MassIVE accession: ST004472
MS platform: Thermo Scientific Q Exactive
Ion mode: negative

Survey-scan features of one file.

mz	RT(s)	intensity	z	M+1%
234.035	700	5.0e4	-	-
112.040	700	4.9e4	-	-
96.960	700	4.7e4	-	-
192.030	700	4.6e4	-	-
110.025	700	4.2e4	-	-
420.105	702	4.1e5	1	20
327.063	702	1.7e5	-	-
313.119	702	1.3e5	-	-
148.040	702	1.1e5	-	-
441.081	702	8.2e4	-	-
79.957	702	7.0e4	-	-
482.123	702	6.9e4	-	-
414.129	702	5.5e4	-	-
129.019	702	4.5e4	-	-
263.082	702	4.1e4	-	-
227.005	702	4.0e4	-	-
393.086	703	2.1e5	-	-
81.045	703	8.8e4	-	-
398.123	703	8.7e4	-	-
130.040	703	8.4e4	-	-
181.966	703	8.3e4	-	-
168.066	703	7.4e4	-	-
212.834	703	7.1e4	-	-
214.048	703	6.8e4	-	-
72.009	703	6.1e4	-	-
157.050	703	6.1e4	-	-
125.035	703	5.9e4	-	-
294.029	703	5.8e4	-	-
395.083	703	5.6e4	-	-
560.164	703	5.0e4	-	-
183.974	703	4.9e4	-	-
284.267	703	4.8e4	-	-
146.082	703	4.1e4	-	-
274.061	704	2.0e5	-	-
233.150	704	2.0e5	-	-
281.107	704	1.9e5	-	-
155.082	704	1.8e5	-	-
292.033	704	1.4e5	-	-
180.142	704	1.3e5	-	-
258.083	704	1.3e5	-	-
356.171	704	1.2e5	-	-
99.926	704	1.2e5	-	-
103.003	704	1.2e5	-	-
221.154	704	1.0e5	-	-
349.091	704	1.0e5	-	-
256.236	704	9.9e4	-	-
132.900	704	9.7e4	-	-
200.054	704	9.2e4	-	-
247.990	704	7.9e4	-	-
137.892	704	7.4e4	-	-
100.933	704	6.9e4	-	-
121.014	704	6.6e4	-	-
415.067	704	6.3e4	-	-
260.007	704	5.7e4	-	-
379.091	704	5.5e4	-	-
107.050	704	5.1e4	-	-
331.118	704	4.9e4	-	-
136.893	704	4.7e4	-	-
309.170	704	4.7e4	-	-
352.213	704	4.6e4	-	-
341.109	704	4.4e4	-	-
239.028	704	4.4e4	-	-
172.098	704	4.2e4	-	-
132.045	704	4.2e4	-	-
236.064	704	4.1e4	-	-
255.132	706	3.9e5	1	11
379.112	706	2.2e5	-	-
76.970	706	1.8e5	-	-
254.106	706	1.7e5	-	-
215.033	706	1.4e5	-	-
319.127	706	1.3e5	-	-
236.105	706	1.2e5	-	-
120.016	706	1.2e5	-	-
236.096	706	1.1e5	-	-
315.113	706	1.1e5	-	-
122.024	706	8.8e4	-	-
215.837	706	8.8e4	-	-
192.061	706	7.9e4	-	-
215.997	706	7.5e4	-	-
225.051	706	6.5e4	-	-
214.833	706	6.3e4	-	-
103.957	706	6.3e4	-	-
173.004	706	6.2e4	-	-
220.971	706	6.2e4	-	-
534.151	706	5.4e4	-	-
289.108	706	5.1e4	-	-
215.015	706	4.7e4	-	-
118.051	706	4.7e4	-	-
127.897	707	4.1e5	-	-
156.064	707	2.1e5	-	-
232.050	707	1.2e5	-	-
95.980	707	1.0e5	-	-
130.134	707	8.9e4	-	-
190.039	707	8.0e4	-	-
120.020	707	7.4e4	-	-
139.043	707	7.4e4	-	-
425.123	707	7.0e4	-	-
295.125	707	5.8e4	-	-
170.082	707	5.8e4	-	-
185.082	707	4.7e4	-	-
210.015	707	4.7e4	-	-
327.181	707	4.6e4	-	-
401.130	707	4.4e4	-	-
205.004	707	4.3e4	-	-
180.030	707	4.3e4	-	-
371.111	707	4.2e4	-	-
251.097	707	4.2e4	-	-
116.934	709	3.4e5	-	-
210.999	709	2.0e5	-	-
135.894	709	1.8e5	-	-
173.056	709	1.5e5	-	-
114.056	709	1.1e5	-	-
157.098	709	9.4e4	-	-
280.078	709	7.0e4	-	-
179.056	709	6.9e4	-	-
144.066	709	6.0e4	-	-
80.917	709	5.8e4	-	-
180.041	709	5.6e4	-	-
159.066	709	5.3e4	-	-
329.152	709	5.3e4	-	-
176.983	709	4.8e4	-	-
156.005	709	4.6e4	-	-
320.028	709	4.5e4	-	-
217.836	709	4.1e4	-	-
171.066	710	1.8e5	-	-
92.928	710	1.7e5	-	-
174.030	710	1.6e5	-	-
222.015	710	1.6e5	-	-
238.067	710	9.6e4	-	-
166.014	710	9.5e4	-	-
116.094	710	6.8e4	-	-
96.977	710	6.4e4	-	-
209.934	710	4.7e4	-	-
217.029	710	4.7e4	-	-
151.948	710	4.3e4	-	-
262.028	710	4.1e4	-	-
119.976	710	4.0e4	-	-
154.947	711	2.2e5	-	-
210.931	711	1.4e5	-	-
127.076	711	9.2e4	-	-
87.020	711	8.7e4	-	-
242.051	711	7.9e4	-	-
208.934	713	4.0e5	-	-
225.015	713	2.5e5	1	9
122.025	713	5.2e4	-	-
290.037	713	4.3e4	-	-
201.049	714	8.2e4	-	-
286.912	714	5.2e4	-	-
232.979	716	6.5e4	-	-
224.056	716	5.9e4	-	-
101.981	716	4.6e4	-	-
232.924	716	4.2e4	-	-
183.004	717	8.8e4	-	-
139.999	717	6.1e4	-	-
165.019	719	2.6e5	-	-
236.953	719	1.7e5	-	-
181.009	719	1.5e5	-	-
196.994	719	1.4e5	-	-
250.981	719	1.3e5	-	-
313.931	719	8.6e4	1	32
143.991	719	8.0e4	-	-
188.905	719	7.0e4	-	-
193.911	719	5.6e4	-	-
172.958	720	3.9e5	-	-
99.006	720	2.9e5	-	-
204.970	720	8.9e4	-	-
195.906	720	8.0e4	-	-
272.883	720	5.5e4	-	-
187.097	721	1.6e5	-	-
246.981	721	6.6e4	-	-
162.960	721	4.1e4	-	-
320.047	723	5.6e4	-	-
252.978	723	4.8e4	-	-
347.140	724	9.2e4	-	-
348.139	726	3.2e5	1	10
116.972	726	1.7e5	-	-
312.988	726	1.2e5	-	-
160.089	726	1.0e5	-	-
118.979	726	4.7e4	-	-
326.049	726	4.6e4	-	-
285.001	727	1.6e5	-	-
283.141	727	7.7e4	-	-
118.969	727	5.4e4	-	-
240.155	727	4.9e4	-	-
192.958	727	4.0e4	-	-
116.111	729	2.7e5	-	-
74.999	729	2.5e5	-	-
140.964	729	5.4e4	-	-
158.033	729	4.7e4	-	-
470.227	730	3.2e5	-	-
122.045	730	3.1e5	-	-
185.154	730	1.0e5	-	-
289.050	730	8.7e4	-	-
207.058	730	8.2e4	-	-
475.133	730	6.5e4	-	-
265.002	730	5.0e4	-	-
197.093	730	4.9e4	-	-
534.222	730	4.1e4	-	-
143.023	731	4.0e5	-	-
250.076	731	3.3e5	-	-
